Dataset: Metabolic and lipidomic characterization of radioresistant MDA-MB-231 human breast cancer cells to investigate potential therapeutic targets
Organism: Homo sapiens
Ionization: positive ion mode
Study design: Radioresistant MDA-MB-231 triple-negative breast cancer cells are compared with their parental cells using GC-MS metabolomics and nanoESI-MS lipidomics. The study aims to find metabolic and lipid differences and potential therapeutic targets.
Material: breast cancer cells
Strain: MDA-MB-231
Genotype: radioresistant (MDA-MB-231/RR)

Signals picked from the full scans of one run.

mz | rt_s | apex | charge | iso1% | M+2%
684.1 | 17 | 2.2e4 | - | - | -
798.6 | 17 | 2.1e4 | - | - | -
835.1 | 17 | 1.7e4 | - | - | -
746.7 | 17 | 2.7e4 | - | - | -
798.4 | 17 | 2.3e4 | - | - | -
705.1 | 17 | 2.1e4 | - | - | -
796.5 | 17 | 2.0e4 | - | - | -
752.4 | 17 | 1.9e4 | - | - | -
835.5 | 17 | 1.8e4 | - | - | -
575.6 | 17 | 1.7e4 | - | - | -
532.2 | 17 | 3.3e4 | - | - | -
808.5 | 17 | 2.3e4 | - | - | -
814.7 | 17 | 2.1e4 | - | - | -
810.5 | 17 | 2.1e4 | - | - | -
611.4 | 17 | 1.8e4 | - | - | -
612.2 | 17 | 1.8e4 | - | - | -
799.6 | 17 | 2.7e4 | - | - | -
625.0 | 17 | 2.6e4 | - | - | -
627.2 | 17 | 2.4e4 | 1 | 60 | -
522.8 | 17 | 2.1e4 | - | - | -
796.8 | 17 | 1.9e4 | - | - | -
599.0 | 17 | 1.8e4 | - | - | -
1039.4 | 17 | 1.7e4 | 1 | 93 | -
850.9 | 17 | 1.7e4 | - | - | -
576.8 | 17 | 2.7e4 | - | - | -
821.2 | 17 | 2.4e4 | 1 | 83 | -
777.4 | 17 | 2.3e4 | - | - | -
707.6 | 17 | 2.3e4 | - | - | -
986.5 | 17 | 2.3e4 | 1 | 62 | -
744.5 | 17 | 2.0e4 | - | - | -
795.5 | 17 | 2.0e4 | - | - | -
564.2 | 17 | 1.9e4 | - | - | -
730.5 | 17 | 1.9e4 | 1 | 61 | -
1042.6 | 17 | 1.8e4 | - | - | -
831.6 | 17 | 1.8e4 | - | - | -
748.5 | 17 | 1.8e4 | - | - | -
922.8 | 17 | 1.7e4 | - | - | -
578.9 | 17 | 3.1e4 | - | - | -
833.1 | 17 | 2.8e4 | - | - | -
805.3 | 17 | 2.6e4 | - | - | -
577.3 | 17 | 2.3e4 | - | - | -
615.3 | 17 | 2.3e4 | - | - | -
808.9 | 17 | 2.3e4 | - | - | -
747.5 | 17 | 2.0e4 | - | - | -
825.3 | 17 | 1.9e4 | - | - | -
1037.7 | 17 | 1.8e4 | - | - | -
825.0 | 17 | 1.7e4 | - | - | -
1058.2 | 17 | 1.7e4 | - | - | -
1009.7 | 17 | 3.4e4 | - | - | -
720.1 | 17 | 3.2e4 | - | - | -
808.6 | 17 | 2.9e4 | - | - | -
576.5 | 17 | 2.3e4 | - | - | -
1044.2 | 17 | 1.9e4 | - | - | -
610.9 | 18 | 3.1e4 | - | - | -
782.6 | 18 | 2.5e4 | - | - | -
768.6 | 18 | 2.6e4 | - | - | -
680.2 | 18 | 1.7e4 | - | - | -
608.5 | 18 | 2.7e4 | - | - | -
585.1 | 18 | 2.1e4 | - | - | -
704.5 | 18 | 1.8e4 | - | - | -
1014.3 | 18 | 3.0e4 | - | - | -
748.4 | 18 | 2.0e4 | - | - | -
799.4 | 18 | 2.2e4 | - | - | -
732.1 | 18 | 2.1e4 | - | - | -
735.5 | 18 | 1.8e4 | - | - | -
504.6 | 18 | 1.8e4 | - | - | -
752.3 | 18 | 1.7e4 | - | - | -
822.0 | 18 | 1.7e4 | - | - | -
774.2 | 19 | 2.1e4 | - | - | -
776.0 | 19 | 2.1e4 | - | - | -
612.6 | 19 | 1.8e4 | - | - | -
1034.3 | 19 | 1.8e4 | - | - | -
785.7 | 19 | 2.4e4 | - | - | -
789.2 | 19 | 3.3e4 | - | - | -
804.7 | 19 | 3.2e4 | - | - | -
808.7 | 19 | 1.8e4 | - | - | -
580.1 | 19 | 2.0e4 | - | - | -
608.4 | 19 | 1.9e4 | - | - | -
795.9 | 19 | 1.7e4 | - | - | -
1009.1 | 19 | 3.0e4 | - | - | -
595.4 | 19 | 2.2e4 | - | - | -
632.7 | 19 | 1.9e4 | - | - | -
663.5 | 19 | 1.8e4 | - | - | -
758.1 | 19 | 2.5e4 | - | - | -
783.5 | 19 | 1.8e4 | - | - | -
818.2 | 19 | 2.8e4 | - | - | -
1036.1 | 19 | 2.0e4 | - | - | -
824.9 | 19 | 1.8e4 | - | - | -
610.6 | 19 | 3.1e4 | - | - | -
577.6 | 19 | 2.3e4 | - | - | -
614.3 | 20 | 1.9e4 | - | - | -
774.3 | 20 | 2.1e4 | - | - | -
685.2 | 20 | 2.0e4 | - | - | -
825.5 | 20 | 1.9e4 | - | - | -
627.1 | 20 | 1.8e4 | - | - | -
615.3 | 20 | 1.8e4 | - | - | -
592.7 | 20 | 3.1e4 | - | - | -
782.9 | 20 | 2.4e4 | - | - | -
730.5 | 20 | 1.8e4 | - | - | -
533.2 | 20 | 1.8e4 | - | - | -
835.5 | 20 | 1.7e4 | - | - | -
619.4 | 20 | 1.7e4 | - | - | -
1010.0 | 20 | 2.6e4 | - | - | -
508.7 | 20 | 2.1e4 | - | - | -
706.7 | 20 | 1.9e4 | - | - | -
1040.1 | 20 | 1.7e4 | 1 | 65 | -
718.4 | 20 | 2.1e4 | - | - | -
783.6 | 20 | 2.0e4 | - | - | -
784.2 | 20 | 2.0e4 | - | - | -
612.9 | 20 | 2.4e4 | - | - | -
832.8 | 20 | 2.2e4 | - | - | -
734.7 | 20 | 2.6e4 | 1 | 40 | -
579.0 | 20 | 2.5e4 | - | - | -
772.6 | 20 | 2.4e4 | - | - | -
591.0 | 20 | 2.1e4 | - | - | -
590.7 | 20 | 1.8e4 | - | - | -
624.2 | 20 | 1.7e4 | - | - | -
734.5 | 21 | 2.7e4 | 1 | 39 | -
532.4 | 21 | 2.4e4 | - | - | -
611.8 | 21 | 2.2e4 | - | - | -
623.1 | 21 | 2.1e4 | - | - | -
986.3 | 21 | 1.7e4 | - | - | -
626.6 | 21 | 1.7e4 | - | - | -
592.8 | 21 | 2.9e4 | - | - | -
815.3 | 21 | 2.7e4 | - | - | -
718.6 | 21 | 2.2e4 | - | - | -
985.6 | 21 | 2.1e4 | 1 | 78 | -
614.9 | 21 | 2.0e4 | - | - | -
704.5 | 21 | 1.7e4 | - | - | -
762.5 | 21 | 3.1e4 | - | - | -
810.6 | 21 | 1.8e4 | - | - | -
594.6 | 21 | 2.5e4 | - | - | -
706.4 | 21 | 2.0e4 | - | - | -
703.5 | 21 | 1.9e4 | - | - | -
596.4 | 21 | 1.8e4 | - | - | -
815.5 | 21 | 2.1e4 | - | - | -
817.3 | 21 | 3.1e4 | - | - | -
782.6 | 21 | 2.8e4 | - | - | -
746.7 | 21 | 2.4e4 | - | - | -
564.1 | 21 | 1.8e4 | - | - | -
640.9 | 21 | 1.7e4 | - | - | -
831.0 | 22 | 1.8e4 | - | - | -
819.4 | 22 | 3.0e4 | - | - | -
790.5 | 22 | 2.2e4 | 1 | 49 | -
719.6 | 22 | 1.7e4 | - | - | -
577.4 | 22 | 1.7e4 | - | - | -
609.6 | 22 | 2.5e4 | - | - | -
480.7 | 22 | 2.0e4 | - | - | -
642.0 | 22 | 1.7e4 | 1 | 55 | -
733.5 | 22 | 2.5e4 | - | - | -
785.7 | 22 | 2.4e4 | - | - | -
599.9 | 22 | 1.8e4 | - | - | -
762.1 | 22 | 2.6e4 | - | - | -
1035.6 | 22 | 2.3e4 | - | - | -
822.5 | 22 | 1.9e4 | - | - | -
585.4 | 22 | 1.8e4 | - | - | -
720.8 | 22 | 2.5e4 | - | - | -
591.0 | 22 | 2.1e4 | - | - | -
776.4 | 22 | 1.8e4 | - | - | -
783.6 | 22 | 1.8e4 | - | - | -
818.4 | 22 | 3.0e4 | - | - | -
576.2 | 22 | 2.2e4 | - | - | -
833.2 | 22 | 2.1e4 | - | - | -
746.5 | 23 | 3.3e4 | - | - | -
611.3 | 23 | 2.2e4 | - | - | -
744.5 | 23 | 1.9e4 | - | - | -
762.8 | 23 | 2.2e4 | - | - | -
808.8 | 23 | 2.0e4 | - | - | -
810.4 | 23 | 1.8e4 | - | - | -
834.9 | 23 | 2.0e4 | - | - | -
706.5 | 23 | 2.2e4 | 1 | 62 | -
797.0 | 23 | 2.0e4 | - | - | -
607.0 | 23 | 1.7e4 | - | - | -
804.9 | 23 | 3.2e4 | - | - | -
768.4 | 23 | 2.2e4 | - | - | -
624.8 | 23 | 2.0e4 | - | - | -
563.2 | 23 | 3.2e4 | - | - | -
762.5 | 23 | 3.1e4 | - | - | -
817.0 | 23 | 2.8e4 | - | - | -
577.1 | 23 | 2.2e4 | - | - | -
576.5 | 23 | 2.1e4 | - | - | -
508.7 | 23 | 2.0e4 | - | - | -
613.4 | 23 | 2.0e4 | - | - | -
750.4 | 23 | 1.8e4 | - | - | -
504.6 | 23 | 1.7e4 | - | - | -
579.2 | 23 | 2.0e4 | - | - | -
834.3 | 23 | 1.9e4 | - | - | -
752.4 | 23 | 1.9e4 | 1 | 55 | -
835.0 | 23 | 1.7e4 | - | - | -
813.3 | 23 | 1.7e4 | - | - | -
721.4 | 23 | 2.5e4 | - | - | -
805.3 | 23 | 2.4e4 | - | - | -
825.1 | 23 | 1.7e4 | - | - | -
811.3 | 23 | 1.7e4 | - | - | -
704.5 | 24 | 2.0e4 | 1 | 66 | -
813.0 | 24 | 1.8e4 | - | - | -
804.7 | 24 | 3.2e4 | 1 | 49 | -
808.5 | 24 | 2.7e4 | - | - | -
1014.2 | 24 | 2.6e4 | - | - | -
641.4 | 24 | 2.0e4 | - | - | -
706.7 | 24 | 1.9e4 | - | - | -
580.2 | 24 | 1.8e4 | - | - | -
685.2 | 24 | 1.8e4 | - | - | -
733.6 | 24 | 3.2e4 | - | - | -
776.9 | 24 | 2.2e4 | - | - | -
735.5 | 24 | 1.9e4 | - | - | -
792.2 | 24 | 1.8e4 | - | - | -
985.6 | 24 | 1.7e4 | - | - | -
609.3 | 24 | 2.5e4 | - | - | -
1035.4 | 24 | 2.1e4 | - | - | -
1037.1 | 24 | 1.9e4 | 1 | 73 | -
895.6 | 24 | 1.7e4 | - | - | -
611.0 | 24 | 3.3e4 | - | - | -
615.0 | 24 | 2.5e4 | - | - | -
820.5 | 24 | 2.0e4 | - | - | -
747.5 | 24 | 1.8e4 | - | - | -
623.0 | 24 | 1.8e4 | - | - | -
768.5 | 24 | 2.7e4 | - | - | -
811.6 | 24 | 1.9e4 | - | - | -
785.7 | 25 | 2.9e4 | - | - | -
734.6 | 25 | 2.9e4 | - | - | -
608.9 | 25 | 2.6e4 | - | - | -
819.7 | 25 | 2.1e4 | - | - | -
579.4 | 25 | 1.9e4 | - | - | -
1009.2 | 25 | 3.3e4 | - | - | -
579.0 | 25 | 3.0e4 | - | - | -
532.2 | 25 | 2.9e4 | - | - | -
824.6 | 25 | 2.1e4 | - | - | -
799.6 | 25 | 2.0e4 | - | - | -
578.6 | 25 | 2.8e4 | - | - | -
808.6 | 25 | 2.1e4 | 1 | 82 | -
986.3 | 25 | 2.0e4 | - | - | -
1155.3 | 25 | 2.0e4 | - | - | -
812.4 | 25 | 1.8e4 | 1 | 78 | -
580.1 | 25 | 1.8e4 | - | - | -
832.3 | 25 | 2.4e4 | 1 | 82 | -
815.1 | 25 | 2.4e4 | - | - | -
562.9 | 25 | 2.2e4 | - | - | -
732.0 | 25 | 1.8e4 | - | - | -
789.3 | 25 | 3.4e4 | - | - | -
585.2 | 25 | 2.2e4 | - | - | -
769.3 | 25 | 1.7e4 | 1 | 61 | -
775.1 | 25 | 2.6e4 | - | - | -
985.2 | 25 | 2.5e4 | - | - | -
834.1 | 25 | 2.3e4 | - | - | -
748.6 | 25 | 2.0e4 | - | - | -
758.6 | 25 | 3.4e4 | - | - | -
592.9 | 25 | 3.2e4 | - | - | -
721.5 | 25 | 2.2e4 | - | - | -
822.2 | 25 | 2.2e4 | - | - | -
805.5 | 25 | 1.9e4 | - | - | -
806.2 | 25 | 1.8e4 | - | - | -
596.0 | 25 | 1.8e4 | - | - | -
564.2 | 25 | 2.1e4 | - | - | -
774.6 | 26 | 2.2e4 | - | - | -
576.4 | 26 | 2.0e4 | - | - | -
782.6 | 26 | 2.6e4 | 1 | 68 | -
817.6 | 26 | 2.5e4 | - | - | -
746.2 | 26 | 2.0e4 | - | - | -
823.8 | 26 | 1.9e4 | - | - | -
532.2 | 26 | 3.0e4 | - | - | -
816.2 | 26 | 2.4e4 | - | - | -
762.8 | 26 | 2.4e4 | 1 | 70 | -
1036.5 | 26 | 2.4e4 | - | - | -
564.2 | 26 | 2.2e4 | - | - | -
504.6 | 26 | 1.9e4 | - | - | -
814.8 | 26 | 1.9e4 | - | - | -
631.0 | 26 | 1.8e4 | - | - | -
615.6 | 26 | 1.7e4 | - | - | -
784.7 | 26 | 3.0e4 | - | - | -
626.8 | 26 | 2.0e4 | - | - | -
747.3 | 26 | 1.9e4 | - | - | -
818.4 | 26 | 2.6e4 | - | - | -
823.0 | 26 | 2.1e4 | - | - | -
796.7 | 26 | 2.0e4 | 1 | 79 | -
730.5 | 26 | 1.9e4 | - | - | -
792.4 | 26 | 1.7e4 | - | - | -
744.4 | 26 | 1.7e4 | - | - | -
733.5 | 26 | 3.3e4 | - | - | -
611.0 | 26 | 2.5e4 | - | - | -
834.9 | 26 | 1.8e4 | - | - | -
809.7 | 26 | 1.7e4 | - | - | -
819.9 | 26 | 3.2e4 | 1 | 64 | -
590.9 | 26 | 2.0e4 | - | - | -
719.4 | 26 | 1.7e4 | - | - | -
585.0 | 27 | 2.1e4 | - | - | -
812.5 | 27 | 1.9e4 | - | - | -
762.4 | 27 | 3.0e4 | - | - | -
782.9 | 27 | 2.7e4 | - | - | -
595.5 | 27 | 2.3e4 | - | - | -
744.7 | 27 | 1.9e4 | 1 | 72 | -
684.2 | 27 | 1.7e4 | - | - | -
579.6 | 27 | 1.7e4 | - | - | -
816.7 | 27 | 2.6e4 | - | - | -
774.8 | 27 | 2.4e4 | - | - | -
733.9 | 27 | 2.4e4 | - | - | -
607.6 | 27 | 1.8e4 | - | - | -
790.5 | 27 | 2.8e4 | - | - | -
610.3 | 27 | 2.4e4 | - | - | -
703.4 | 27 | 2.2e4 | - | - | -
758.9 | 27 | 2.7e4 | - | - | -
608.8 | 27 | 2.6e4 | - | - | -
748.4 | 27 | 1.8e4 | - | - | -
578.5 | 27 | 3.4e4 | - | - | -
625.0 | 27 | 2.7e4 | - | - | -
785.8 | 27 | 2.5e4 | - | - | -
833.3 | 27 | 1.8e4 | - | - | -
592.8 | 27 | 3.0e4 | - | - | -
606.8 | 27 | 2.4e4 | - | - | -
608.3 | 27 | 2.0e4 | - | - | -
730.6 | 27 | 1.7e4 | - | - | -
734.6 | 27 | 3.1e4 | - | - | -
704.6 | 27 | 2.1e4 | 1 | 68 | -
593.1 | 28 | 3.3e4 | 1 | 61 | -
608.6 | 28 | 2.9e4 | - | - | -
613.0 | 28 | 2.1e4 | - | - | -
795.6 | 28 | 1.8e4 | - | - | -
746.5 | 28 | 2.9e4 | - | - | -
563.4 | 28 | 2.6e4 | - | - | -
798.7 | 28 | 2.2e4 | - | - | -
615.0 | 28 | 2.2e4 | - | - | -
718.4 | 28 | 2.1e4 | - | - | -
775.7 | 28 | 1.9e4 | - | - | -
533.2 | 28 | 1.7e4 | - | - | -
564.7 | 28 | 1.9e4 | - | - | -
763.7 | 28 | 1.8e4 | - | - | -
799.8 | 28 | 2.6e4 | - | - | -
641.0 | 28 | 1.8e4 | - | - | -
623.0 | 28 | 1.8e4 | 1 | 64 | -
594.9 | 28 | 3.0e4 | - | - | -
508.6 | 28 | 2.4e4 | - | - | -
782.7 | 28 | 2.3e4 | - | - | -
504.6 | 28 | 2.0e4 | - | - | -
748.6 | 28 | 1.8e4 | 1 | 69 | -
780.6 | 28 | 1.7e4 | - | - | -
816.8 | 28 | 3.0e4 | - | - | -
790.4 | 28 | 2.2e4 | 1 | 71 | -
821.0 | 28 | 2.1e4 | - | - | -
721.3 | 28 | 2.7e4 | - | - | -
832.5 | 28 | 2.3e4 | - | - | -
799.6 | 28 | 2.0e4 | - | - | -
830.7 | 28 | 1.9e4 | - | - | -
576.5 | 28 | 2.3e4 | - | - | -
1086.7 | 28 | 1.8e4 | - | - | -
775.2 | 29 | 2.4e4 | - | - | -
607.0 | 29 | 2.3e4 | - | - | -
768.4 | 29 | 2.3e4 | - | - | -
578.1 | 29 | 1.9e4 | - | - | -
840.7 | 29 | 1.8e4 | 1 | 64 | -
819.4 | 29 | 2.7e4 | - | - | -
532.1 | 29 | 2.6e4 | - | - | -
703.5 | 29 | 2.3e4 | - | - | -
593.3 | 29 | 2.1e4 | - | - | -
985.2 | 29 | 2.1e4 | - | - | -
595.8 | 29 | 2.1e4 | - | - | -
718.4 | 29 | 2.0e4 | - | - | -
607.6 | 29 | 2.0e4 | - | - | -
577.0 | 29 | 2.0e4 | - | - | -
1042.8 | 29 | 1.9e4 | - | - | -
744.4 | 29 | 1.8e4 | - | - | -
1009.1 | 29 | 3.3e4 | - | - | -
610.8 | 29 | 2.9e4 | - | - | -
746.2 | 29 | 2.2e4 | - | - | -
795.3 | 29 | 1.9e4 | - | - | -
747.7 | 29 | 1.9e4 | - | - | -
783.4 | 29 | 1.8e4 | - | - | -
721.5 | 29 | 2.5e4 | - | - | -
815.6 | 29 | 2.4e4 | - | - | -
594.8 | 29 | 2.9e4 | - | - | -
810.5 | 29 | 2.7e4 | - | - | -
816.9 | 29 | 2.2e4 | - | - | -
747.4 | 29 | 2.1e4 | - | - | -
607.3 | 29 | 2.0e4 | - | - | -
564.2 | 29 | 2.0e4 | - | - | -
780.5 | 29 | 1.7e4 | - | - | -
798.5 | 29 | 2.2e4 | - | - | -
1034.0 | 29 | 2.0e4 | - | - | -
1043.8 | 29 | 1.9e4 | - | - | -
814.6 | 29 | 2.7e4 | - | - | -
824.5 | 29 | 2.0e4 | - | - | -
704.3 | 29 | 2.0e4 | - | - | -
782.5 | 30 | 3.1e4 | - | - | -
562.9 | 30 | 2.4e4 | - | - | -
812.6 | 30 | 2.2e4 | - | - | -
578.5 | 30 | 3.0e4 | - | - | -
811.6 | 30 | 2.1e4 | - | - | -
808.6 | 30 | 2.1e4 | - | - | -
625.2 | 30 | 2.0e4 | - | - | -
537.2 | 30 | 1.8e4 | - | - | -
611.7 | 30 | 1.9e4 | - | - | -
796.0 | 30 | 1.9e4 | - | - | -
1034.9 | 30 | 1.7e4 | - | - | -
610.5 | 30 | 2.9e4 | - | - | -
1037.3 | 30 | 1.8e4 | - | - | -
508.7 | 30 | 2.4e4 | - | - | -
593.8 | 30 | 2.0e4 | - | - | -
522.5 | 30 | 1.9e4 | - | - | -
615.2 | 30 | 2.1e4 | - | - | -
822.6 | 30 | 2.2e4 | - | - | -
613.2 | 30 | 2.1e4 | - | - | -
